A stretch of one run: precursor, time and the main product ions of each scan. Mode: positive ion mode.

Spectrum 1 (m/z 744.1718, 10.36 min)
* [390.2560, 3]
* [547.3577, 3]
* [704.2321, 3]
* [715.9924, 3]
* [721.9895, 3]
* [725.5001, 14]
* [725.8323, 10]
* [726.1575, 5]
* [726.5478, 3]
* [740.0822, 5]
* [740.1719, 29]
* [740.5051, 98]
* [740.7628, 3]
* [740.8423, 100]
* [741.1731, 43]
* [741.5084, 25]
* [742.5184, 5]
* [744.1744, 26]

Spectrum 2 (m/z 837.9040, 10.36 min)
* [99.0776, 5]
* [173.0796, 8]
* [281.8701, 5]
* [301.8719, 5]
* [389.2717, 5]
* [411.9245, 5]
* [472.3222, 5]
* [657.7861, 6]
* [757.9660, 5]
* [759.5062, 7]
* [760.1699, 8]
* [807.5881, 6]
* [818.9082, 5]
* [833.5409, 5]
* [833.8942, 7]
* [833.9341, 5]
* [834.0540, 5]
* [834.2722, 7]
* [834.8115, 7]
* [835.0837, 8]
* [835.5559, 9]
* [835.9232, 9]
* [836.0974, 18]
* [836.2390, 8]
* [836.2795, 8]
* [837.9045, 100]

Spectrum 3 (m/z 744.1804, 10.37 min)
* [117.0929, 4]
* [363.8964, 3]
* [366.8392, 3]
* [447.3015, 4]
* [456.8260, 4]
* [496.2966, 4]
* [703.7166, 4]
* [725.4960, 9]
* [725.8314, 16]
* [726.1674, 13]
* [732.8446, 4]
* [740.1755, 20]
* [740.5038, 78]
* [740.8387, 100]
* [741.1730, 53]
* [741.5090, 28]
* [741.8418, 5]
* [742.5305, 4]
* [744.1720, 21]

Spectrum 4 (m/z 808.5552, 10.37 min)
* [162.9950, 6]
* [207.0162, 6]
* [315.8755, 6]
* [458.3057, 6]
* [487.3228, 8]
* [511.8341, 6]
* [626.4309, 6]
* [728.9996, 6]
* [735.1378, 6]
* [750.5289, 7]
* [755.4942, 7]
* [759.5199, 14]
* [760.8693, 6]
* [789.1995, 16]
* [793.6978, 7]
* [804.2067, 36]
* [804.5500, 50]
* [804.7563, 7]
* [804.8656, 19]
* [804.8976, 20]
* [805.0540, 15]
* [805.2244, 10]
* [805.4835, 6]
* [806.0804, 6]
* [806.5931, 8]
* [806.8909, 8]
* [806.9360, 6]
* [808.5485, 100]

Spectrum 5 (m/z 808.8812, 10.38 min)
* [159.0464, 6]
* [245.1434, 6]
* [247.8243, 7]
* [447.2903, 8]
* [473.2341, 6]
* [511.3577, 7]
* [518.3294, 9]
* [522.3430, 6]
* [574.0238, 6]
* [744.1841, 7]
* [745.5059, 7]
* [749.5035, 7]
* [755.5161, 8]
* [756.2518, 7]
* [759.5122, 10]
* [764.9548, 9]
* [766.0826, 6]
* [774.8619, 8]
* [775.1878, 8]
* [778.5294, 7]
* [789.2000, 18]
* [804.5601, 13]
* [804.8779, 14]
* [805.2563, 7]
* [806.5746, 14]
* [806.8947, 9]
* [807.0789, 10]
* [808.8856, 100]

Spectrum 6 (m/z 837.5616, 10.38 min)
* [159.1348, 7]
* [173.0634, 9]
* [175.1416, 9]
* [267.1747, 7]
* [275.1886, 9]
* [297.2156, 11]
* [301.2025, 9]
* [331.2143, 9]
* [345.2421, 10]
* [487.3263, 9]
* [572.0677, 7]
* [614.7419, 8]
* [664.9337, 8]
* [665.4478, 11]
* [684.9747, 7]
* [725.8331, 13]
* [758.4962, 9]
* [759.8679, 10]
* [789.9055, 7]
* [790.8987, 8]
* [818.8735, 17]
* [823.5587, 8]
* [831.8781, 9]
* [833.5753, 11]
* [833.9034, 12]
* [835.5750, 21]
* [835.9380, 14]
* [837.5644, 100]

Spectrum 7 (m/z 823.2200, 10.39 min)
* [162.9828, 4]
* [271.1482, 4]
* [336.1920, 7]
* [431.2714, 4]
* [438.2932, 5]
* [626.4155, 5]
* [726.8420, 4]
* [740.8386, 4]
* [744.8405, 5]
* [753.5029, 4]
* [757.6121, 6]
* [768.8167, 7]
* [774.2045, 4]
* [775.0576, 5]
* [782.5370, 4]
* [783.0198, 4]
* [803.2145, 5]
* [803.5488, 5]
* [806.5062, 5]
* [810.7944, 5]
* [818.8882, 14]
* [819.1050, 5]
* [819.2255, 5]
* [819.5573, 13]
* [820.0705, 8]
* [820.5580, 10]
* [821.5861, 11]
* [823.2295, 100]

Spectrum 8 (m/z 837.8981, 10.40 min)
* [237.1462, 5]
* [247.8341, 8]
* [273.1888, 5]
* [343.1754, 4]
* [358.8964, 5]
* [482.3083, 5]
* [503.3490, 5]
* [510.1525, 6]
* [541.3801, 5]
* [559.5124, 5]
* [577.3636, 7]
* [739.4911, 5]
* [760.1921, 5]
* [774.8685, 8]
* [777.7855, 4]
* [782.3851, 5]
* [833.0660, 4]
* [833.5597, 5]
* [833.8959, 14]
* [834.0519, 6]
* [834.5668, 9]
* [835.2346, 6]
* [835.5199, 6]
* [835.9070, 5]
* [836.0990, 17]
* [836.2408, 13]
* [837.9006, 100]

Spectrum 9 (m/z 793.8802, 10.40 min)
* [221.1197, 11]
* [273.1888, 18]
* [381.2214, 10]
* [559.5233, 12]
* [611.4050, 11]
* [619.3065, 10]
* [725.4935, 13]
* [725.8303, 15]
* [735.8080, 10]
* [740.1739, 24]
* [740.4982, 14]
* [740.8304, 27]
* [741.1703, 12]
* [774.1926, 16]
* [774.5235, 37]
* [774.8638, 21]
* [775.5241, 12]
* [785.7793, 11]
* [789.5285, 37]
* [789.8788, 100]
* [790.0441, 12]
* [790.2117, 79]
* [790.5388, 47]
* [790.8575, 18]
* [791.5372, 13]
* [792.1046, 14]
* [792.2244, 17]
* [793.8718, 75]

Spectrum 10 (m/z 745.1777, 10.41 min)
* [87.0444, 2]
* [173.0830, 3]
* [175.1310, 3]
* [301.1964, 2]
* [305.8694, 3]
* [438.7839, 2]
* [506.3500, 2]
* [679.4660, 2]
* [725.4982, 9]
* [725.8209, 9]
* [726.1702, 5]
* [726.5070, 4]
* [731.9792, 2]
* [737.5196, 3]
* [740.8358, 5]
* [741.1749, 10]
* [741.5193, 5]
* [741.8451, 6]
* [742.1686, 4]
* [742.8570, 3]
* [743.1923, 5]
* [743.2875, 2]
* [743.5189, 5]
* [745.1755, 100]

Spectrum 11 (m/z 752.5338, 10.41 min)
* [157.1042, 40]
* [175.1317, 36]
* [247.8251, 30]
* [281.8508, 45]
* [301.1882, 23]
* [349.7507, 26]
* [359.2392, 23]
* [360.2767, 23]
* [389.2331, 29]
* [403.7611, 27]
* [431.2810, 23]
* [438.2825, 34]
* [467.2970, 25]
* [482.3098, 27]
* [489.8188, 40]
* [495.3241, 22]
* [496.3195, 24]
* [583.4254, 22]
* [712.4732, 25]
* [725.4971, 24]
* [726.1646, 57]
* [726.4968, 48]
* [732.8922, 23]
* [748.0003, 27]
* [749.5030, 100]
* [749.8409, 60]
* [750.1739, 26]
* [750.5013, 43]

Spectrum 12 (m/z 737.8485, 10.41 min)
* [117.0908, 55]
* [175.1313, 23]
* [233.1732, 37]
* [244.1628, 23]
* [266.8380, 23]
* [267.1779, 46]
* [286.8643, 28]
* [309.2362, 24]
* [311.3299, 35]
* [351.2227, 29]
* [360.2345, 23]
* [369.3736, 30]
* [380.7674, 30]
* [383.2457, 40]
* [408.7618, 29]
* [409.2660, 27]
* [438.2893, 30]
* [467.8080, 28]
* [495.8217, 28]
* [505.3326, 33]
* [601.4128, 25]
* [734.0328, 49]
* [734.4931, 49]
* [734.8165, 40]
* [735.0212, 31]
* [735.1638, 95]
* [735.4912, 100]
* [735.8271, 48]

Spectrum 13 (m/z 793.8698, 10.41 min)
* [158.9627, 8]
* [166.1273, 9]
* [267.1723, 8]
* [291.2222, 9]
* [296.8647, 9]
* [554.4012, 9]
* [619.4016, 9]
* [740.5130, 24]
* [740.6703, 10]
* [740.8334, 17]
* [741.5016, 10]
* [748.4997, 11]
* [759.5301, 10]
* [769.1760, 10]
* [771.5300, 10]
* [773.2639, 11]
* [774.1878, 22]
* [774.8710, 16]
* [782.0279, 10]
* [789.5450, 29]
* [789.8712, 100]
* [790.2078, 58]
* [790.5563, 16]
* [790.8746, 16]
* [791.5679, 14]
* [792.0310, 11]
* [792.2784, 11]
* [793.8736, 86]

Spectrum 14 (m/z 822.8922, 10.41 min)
* [123.0389, 6]
* [333.7314, 6]
* [365.2455, 7]
* [383.9286, 6]
* [402.2526, 7]
* [533.3610, 7]
* [650.4014, 6]
* [725.4971, 8]
* [726.1574, 11]
* [759.5189, 8]
* [769.2261, 7]
* [769.5242, 10]
* [774.5139, 8]
* [780.7095, 6]
* [815.0388, 7]
* [818.9227, 6]
* [819.2302, 21]
* [819.5699, 7]
* [819.6399, 6]
* [819.6773, 8]
* [819.8928, 12]
* [820.0449, 6]
* [820.0888, 9]
* [820.5458, 14]
* [820.8743, 8]
* [820.9892, 7]
* [821.2350, 10]
* [822.8911, 100]

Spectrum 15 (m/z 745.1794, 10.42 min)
* [87.0476, 3]
* [157.1239, 2]
* [166.1293, 3]
* [186.1222, 2]
* [219.1579, 2]
* [305.8755, 2]
* [583.3930, 2]
* [703.7179, 2]
* [725.4925, 6]
* [725.8314, 9]
* [726.1587, 3]
* [726.4874, 2]
* [737.8757, 2]
* [739.6331, 2]
* [740.1561, 2]
* [740.5086, 2]
* [740.8353, 3]
* [741.1687, 7]
* [741.5070, 8]
* [741.8409, 5]
* [742.0193, 2]
* [742.8461, 2]
* [743.0230, 2]
* [743.1805, 7]
* [743.2975, 2]
* [743.4410, 2]
* [743.5197, 4]
* [745.1760, 100]

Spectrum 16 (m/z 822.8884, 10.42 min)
* [173.0766, 5]
* [233.1720, 6]
* [277.1841, 6]
* [486.1406, 5]
* [504.3711, 10]
* [611.8988, 6]
* [612.9126, 5]
* [632.4293, 5]
* [725.4880, 5]
* [726.1549, 6]
* [735.4482, 7]
* [740.1444, 5]
* [740.8248, 5]
* [774.1907, 12]
* [782.7965, 6]
* [784.5160, 6]
* [797.8871, 5]
* [803.8849, 9]
* [805.8212, 7]
* [818.5679, 8]
* [818.8870, 15]
* [819.2251, 5]
* [819.2706, 6]
* [819.8770, 9]
* [820.5699, 8]
* [820.6286, 7]
* [820.7513, 5]
* [822.8934, 100]

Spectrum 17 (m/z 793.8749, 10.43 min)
* [166.1398, 5]
* [237.1582, 6]
* [303.6959, 5]
* [469.2166, 6]
* [524.3287, 5]
* [713.1284, 7]
* [724.1284, 5]
* [740.1548, 7]
* [740.5042, 6]
* [744.8477, 6]
* [745.1689, 7]
* [753.0411, 7]
* [753.6812, 7]
* [769.1942, 6]
* [769.6095, 6]
* [774.1873, 12]
* [774.5323, 8]
* [774.8563, 9]
* [774.8964, 5]
* [775.1927, 7]
* [789.4670, 5]
* [789.5305, 23]
* [789.5860, 6]
* [789.8729, 30]
* [790.0612, 7]
* [790.2156, 41]
* [790.5285, 11]
* [793.8757, 100]

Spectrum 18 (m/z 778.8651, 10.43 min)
* [99.0820, 5]
* [249.1666, 4]
* [397.2676, 4]
* [438.2948, 5]
* [496.5968, 4]
* [557.2829, 4]
* [571.0350, 4]
* [583.8814, 4]
* [671.4638, 5]
* [725.4958, 27]
* [725.7725, 4]
* [725.8306, 19]
* [748.4382, 4]
* [759.5206, 20]
* [759.7239, 4]
* [759.8521, 14]
* [760.2138, 6]
* [760.5140, 4]
* [774.5307, 26]
* [774.8649, 100]
* [775.1982, 93]
* [775.5291, 28]
* [775.5986, 8]
* [775.8750, 20]
* [776.0529, 4]
* [776.5192, 5]
* [776.8482, 4]
* [778.8680, 15]

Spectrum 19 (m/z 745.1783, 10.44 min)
* [81.0305, 1]
* [99.0810, 2]
* [117.0921, 2]
* [175.1346, 2]
* [215.1466, 2]
* [306.2056, 2]
* [383.2634, 1]
* [505.3322, 1]
* [546.3538, 2]
* [725.4999, 3]
* [725.7737, 1]
* [725.8301, 4]
* [725.9610, 2]
* [726.1554, 2]
* [741.0026, 1]
* [741.1719, 5]
* [741.5114, 6]
* [741.8459, 2]
* [742.4932, 1]
* [742.8563, 1]
* [743.1965, 6]
* [743.5156, 3]
* [745.1786, 100]

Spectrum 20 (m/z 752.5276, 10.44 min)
* [81.0300, 41]
* [117.0901, 76]
* [233.1697, 31]
* [281.8528, 37]
* [380.2464, 57]
* [402.7783, 31]
* [409.2669, 42]
* [417.2931, 31]
* [439.2851, 47]
* [458.3145, 36]
* [460.6635, 37]
* [489.3214, 39]
* [491.8369, 64]
* [518.8435, 31]
* [532.3519, 36]
* [553.3664, 50]
* [576.3903, 35]
* [605.9140, 34]
* [665.4390, 49]
* [726.8375, 34]
* [728.4789, 55]
* [734.8389, 36]
* [737.4954, 53]
* [749.5174, 80]
* [749.8501, 73]
* [750.1879, 100]
* [750.5143, 53]
* [750.8602, 37]

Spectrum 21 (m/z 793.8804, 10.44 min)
* [266.1786, 8]
* [296.8742, 6]
* [305.8694, 6]
* [356.9182, 5]
* [366.8719, 5]
* [389.2530, 8]
* [444.7860, 5]
* [480.3128, 6]
* [496.8493, 5]
* [583.3896, 7]
* [709.9868, 6]
* [726.8349, 6]
* [740.4976, 8]
* [774.5318, 11]
* [774.8646, 6]
* [775.2188, 9]
* [789.0888, 5]
* [789.2398, 8]
* [789.5552, 6]
* [789.8734, 29]
* [790.2021, 22]
* [790.5327, 11]
* [790.8693, 8]
* [791.6215, 7]
* [791.7756, 6]
* [791.8892, 9]
* [792.2255, 11]
* [793.8774, 100]

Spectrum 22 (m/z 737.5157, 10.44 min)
* [117.1039, 24]
* [157.1206, 19]
* [247.8264, 33]
* [305.8684, 21]
* [380.2457, 36]
* [389.2418, 21]
* [399.2631, 20]
* [402.7702, 23]
* [409.2650, 25]
* [409.7582, 27]
* [438.2894, 34]
* [447.3007, 34]
* [467.3068, 30]
* [496.3329, 43]
* [496.8350, 22]
* [525.8518, 23]
* [547.3635, 25]
* [553.3661, 26]
* [563.3815, 19]
* [690.4854, 19]
* [713.2196, 19]
* [729.8790, 22]
* [733.5532, 32]
* [734.0298, 57]
* [734.5057, 34]
* [734.8260, 71]
* [734.9680, 22]
* [735.4918, 100]

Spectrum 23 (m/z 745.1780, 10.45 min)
* [101.0967, 1]
* [186.1211, 1]
* [247.8313, 1]
* [302.2115, 1]
* [438.2888, 2]
* [496.3288, 1]
* [496.8278, 1]
* [725.5004, 4]
* [725.8371, 2]
* [726.1702, 2]
* [726.5034, 2]
* [739.2806, 1]
* [740.8353, 2]
* [741.1667, 5]
* [741.5054, 1]
* [741.8398, 2]
* [742.0469, 1]
* [742.5246, 2]
* [743.1825, 4]
* [743.5199, 3]
* [745.1777, 100]

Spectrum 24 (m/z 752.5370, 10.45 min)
* [81.0336, 42]
* [117.0894, 63]
* [157.1043, 28]
* [186.1253, 31]
* [233.1780, 34]
* [267.1752, 38]
* [301.1948, 31]
* [302.2031, 54]
* [305.8752, 34]
* [359.2560, 35]
* [373.2281, 34]
* [431.2842, 38]
* [447.2921, 37]
* [460.2968, 46]
* [467.8129, 28]
* [489.3327, 47]
* [503.3752, 28]
* [518.3376, 48]
* [605.3846, 44]
* [634.4317, 35]
* [641.4497, 35]
* [723.4884, 38]
* [725.8310, 58]
* [749.4557, 28]
* [749.5048, 91]
* [749.8376, 100]
* [750.1668, 68]
* [750.4991, 35]

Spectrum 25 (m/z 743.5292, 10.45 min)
* [99.0795, 15]
* [306.2052, 7]
* [380.2401, 8]
* [383.2414, 7]
* [389.2728, 9]
* [429.2726, 9]
* [438.2824, 8]
* [447.2887, 9]
* [467.3071, 7]
* [563.3752, 7]
* [619.4001, 6]
* [725.4901, 17]
* [725.8403, 16]
* [728.0505, 7]
* [735.8489, 8]
* [737.4971, 8]
* [738.2913, 10]
* [738.4741, 8]
* [740.0157, 9]
* [740.1703, 70]
* [740.2352, 16]
* [740.3594, 9]
* [740.5020, 100]
* [740.8380, 94]
* [741.1895, 26]
* [741.5228, 12]
* [742.0053, 10]
* [743.5245, 20]

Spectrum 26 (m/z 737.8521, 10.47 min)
* [87.0480, 32]
* [99.0810, 59]
* [117.0918, 24]
* [157.1233, 24]
* [215.1439, 27]
* [233.1712, 27]
* [247.8295, 47]
* [305.8685, 80]
* [313.2024, 36]
* [364.2545, 27]
* [383.2522, 24]
* [438.2909, 55]
* [466.3079, 26]
* [467.3090, 75]
* [495.3245, 24]
* [496.3325, 43]
* [496.8294, 38]
* [524.8477, 25]
* [525.3347, 30]
* [612.9229, 28]
* [734.0307, 38]
* [734.5775, 29]
* [734.8237, 100]
* [735.1594, 83]
* [735.4915, 82]
* [735.6301, 38]
* [735.8331, 27]
* [735.8699, 28]

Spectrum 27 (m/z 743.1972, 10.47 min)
* [87.0453, 12]
* [302.7061, 25]
* [419.2911, 12]
* [438.2881, 15]
* [445.2716, 12]
* [467.3347, 11]
* [496.3529, 16]
* [575.9877, 12]
* [621.4244, 16]
* [658.6848, 11]
* [668.4586, 12]
* [676.0995, 15]
* [720.8382, 12]
* [725.5037, 16]
* [725.8370, 15]
* [729.2385, 11]
* [735.1227, 11]
* [738.1625, 12]
* [739.4814, 11]
* [739.5272, 14]
* [740.0442, 16]
* [740.1765, 100]
* [740.5070, 93]
* [740.8406, 99]
* [740.9095, 17]
* [740.9768, 12]
* [741.1694, 64]
* [741.4984, 13]

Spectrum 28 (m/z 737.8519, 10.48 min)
* [101.0984, 38]
* [117.0901, 47]
* [186.1237, 33]
* [215.1401, 52]
* [244.1660, 31]
* [247.8317, 43]
* [248.1651, 40]
* [267.1769, 40]
* [325.2165, 48]
* [371.2403, 64]
* [380.2546, 67]
* [409.2721, 37]
* [438.2868, 63]
* [467.3097, 52]
* [496.3320, 98]
* [496.8328, 31]
* [505.3391, 32]
* [525.8580, 40]
* [583.3870, 33]
* [641.4352, 41]
* [715.8334, 38]
* [734.8304, 61]
* [735.0073, 33]
* [735.1080, 45]
* [735.1493, 41]
* [735.4856, 100]
* [735.8405, 87]
* [736.1720, 78]

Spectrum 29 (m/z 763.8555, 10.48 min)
* [101.0711, 4]
* [467.3155, 4]
* [744.8516, 6]
* [745.1804, 10]
* [759.5176, 9]
* [759.6246, 5]
* [759.8528, 100]
* [759.9750, 3]
* [760.1877, 98]
* [760.5247, 56]
* [760.6248, 7]
* [760.8533, 17]
* [761.1788, 7]
* [762.0349, 4]

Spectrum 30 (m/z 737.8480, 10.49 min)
* [117.0954, 59]
* [186.1209, 50]
* [215.1526, 38]
* [233.1776, 29]
* [247.8300, 61]
* [273.1902, 61]
* [305.8665, 42]
* [313.2026, 30]
* [350.2147, 32]
* [380.2474, 29]
* [389.2492, 34]
* [409.2629, 45]
* [429.2819, 38]
* [438.2909, 85]
* [438.7913, 30]
* [447.2876, 36]
* [516.3381, 30]
* [554.3666, 45]
* [582.8884, 30]
* [621.4416, 36]
* [722.4854, 30]
* [725.7650, 32]
* [734.8214, 32]
* [735.1437, 30]
* [735.5025, 100]
* [735.8461, 32]
* [736.1625, 36]
* [736.2371, 30]

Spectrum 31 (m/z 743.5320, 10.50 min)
* [273.1895, 9]
* [350.2132, 9]
* [435.3315, 12]
* [438.3068, 10]
* [447.2883, 10]
* [447.3094, 9]
* [467.3180, 16]
* [526.3530, 11]
* [670.9454, 9]
* [693.5287, 12]
* [699.9766, 11]
* [725.4944, 15]
* [737.5184, 16]
* [739.5339, 10]
* [740.1725, 83]
* [740.2488, 23]
* [740.5045, 100]
* [740.8358, 30]
* [741.0233, 22]
* [741.1746, 36]
* [741.5143, 22]
* [742.0011, 11]
* [743.5279, 27]

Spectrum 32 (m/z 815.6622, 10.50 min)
* [117.0919, 7]
* [293.2046, 3]
* [311.1971, 3]
* [339.9184, 3]
* [467.3112, 4]
* [665.4476, 3]
* [691.9790, 3]
* [745.1887, 4]
* [759.3981, 3]
* [759.5223, 13]
* [759.8557, 18]
* [760.1983, 14]
* [760.8425, 5]
* [774.5111, 4]
* [789.1953, 4]
* [789.5364, 5]
* [793.5536, 3]
* [793.8781, 4]
* [794.2101, 5]
* [794.5605, 4]
* [797.0849, 4]
* [808.1729, 3]
* [812.5441, 6]
* [813.0731, 4]
* [813.2050, 3]
* [813.5653, 6]
* [813.6073, 7]
* [815.6590, 100]

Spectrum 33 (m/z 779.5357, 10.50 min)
* [175.1326, 14]
* [184.8934, 10]
* [193.0835, 10]
* [233.1716, 16]
* [349.9055, 11]
* [379.7258, 11]
* [435.9558, 14]
* [459.2536, 12]
* [467.3070, 12]
* [475.3166, 13]
* [489.3247, 15]
* [670.9469, 13]
* [681.9610, 16]
* [725.8435, 12]
* [726.1684, 24]
* [759.5160, 22]
* [759.8621, 43]
* [760.1964, 38]
* [760.5179, 20]
* [760.8484, 12]
* [765.8393, 11]
* [775.2172, 27]
* [775.5322, 56]
* [775.8612, 36]
* [776.0505, 19]
* [776.5783, 19]
* [777.5497, 24]
* [779.5339, 100]
